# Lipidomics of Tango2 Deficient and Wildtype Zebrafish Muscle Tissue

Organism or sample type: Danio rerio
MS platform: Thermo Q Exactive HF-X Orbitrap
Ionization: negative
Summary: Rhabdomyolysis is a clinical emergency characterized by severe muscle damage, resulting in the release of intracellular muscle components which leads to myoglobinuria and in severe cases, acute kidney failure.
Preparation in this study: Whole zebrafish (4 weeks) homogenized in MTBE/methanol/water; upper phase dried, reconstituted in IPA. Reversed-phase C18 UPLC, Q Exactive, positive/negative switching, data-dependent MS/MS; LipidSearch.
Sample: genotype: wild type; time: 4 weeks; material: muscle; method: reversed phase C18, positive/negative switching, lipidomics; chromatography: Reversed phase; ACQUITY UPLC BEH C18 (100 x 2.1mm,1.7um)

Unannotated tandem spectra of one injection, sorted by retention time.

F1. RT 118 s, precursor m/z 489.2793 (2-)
25-100% at m/z 489.278.
0-25% at m/z 51.021 / 56.514 / 60.788 / 74.206 / 78.958 / 117.751 / 136.210 / 154.544 / 205.160 / 215.562 / 215.588 / 244.856 / 283.111.

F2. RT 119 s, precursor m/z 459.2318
25-100% at m/z 245.091 / 459.231.
0-25% at m/z 78.958 / 125.968 / 191.108 / 245.063 / 246.096 / 253.064 / 311.172.

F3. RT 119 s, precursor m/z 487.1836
25-100% at m/z 73.040 / 259.107 / 487.182.
0-25% at m/z 85.040 / 219.139 / 259.077 / 280.290 / 309.098 / 392.163 / 426.993.

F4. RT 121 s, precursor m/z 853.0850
25-100% at m/z 215.269 / 301.702 / 311.171 / 853.088.
0-25% at m/z 59.987 / 112.985 / 213.015 / 374.238 / 489.069.

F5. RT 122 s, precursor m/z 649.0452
25-100% at m/z 649.046.
0-25% at m/z 59.893 / 59.915 / 200.848 / 213.015 / 215.168 / 215.194 / 347.013 / 367.018 / 387.026 / 435.023 / 580.046 / 629.038.

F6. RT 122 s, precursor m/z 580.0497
25-100% at m/z 580.050.
0-25% at m/z 54.892 / 61.987 / 215.167 / 215.194 / 225.266 / 234.767 / 367.035 / 491.049 / 559.038 / 560.048.

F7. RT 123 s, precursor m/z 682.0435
25-100% at m/z 143.011 / 213.014 / 453.034 / 682.044.
0-25% at m/z 52.050 / 55.932 / 60.923 / 99.876 / 229.011 / 239.011 / 285.980 / 301.711 / 339.750 / 650.055.

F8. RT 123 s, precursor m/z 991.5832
25-100% at m/z 277.218.
0-25% at m/z 73.005 / 248.277 / 459.434 / 496.781 / 947.737.

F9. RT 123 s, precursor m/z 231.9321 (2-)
25-100% at m/z 99.925 / 100.933 / 115.920 / 116.928 / 129.936 / 142.944 / 143.951 / 175.941 / 186.934 / 187.942.
0-25% at m/z 60.581 / 84.938 / 113.941 / 127.870 / 144.923 / 147.946 / 157.931 / 159.042 / 168.071 / 218.662 / 218.686 / 218.923.

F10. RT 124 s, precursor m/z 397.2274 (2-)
25-100% at m/z 96.959 / 397.227.
0-25% at m/z 57.033 / 60.573 / 87.008 / 122.975 / 175.556 / 209.084 / 219.002 / 301.700 / 335.297 / 336.993 / 356.988 / 376.987 / 379.286.

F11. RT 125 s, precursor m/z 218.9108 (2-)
25-100% at m/z 170.988 / 174.990 / 175.037 / 178.993 / 190.993 / 198.982 / 199.000 / 217.017.
0-25% at m/z 60.654 / 65.357 / 67.571 / 75.561 / 124.816 / 132.990 / 144.369 / 147.183 / 154.069 / 175.019 / 179.010 / 199.018 / 217.043.

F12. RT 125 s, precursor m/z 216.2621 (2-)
25-100% at m/z 125.872 / 145.026 / 157.862 / 172.993.
0-25% at m/z 60.570 / 68.067 / 79.232 / 87.576 / 89.970 / 96.873 / 133.045 / 141.762 / 166.993 / 197.003 / 219.070 / 219.096.
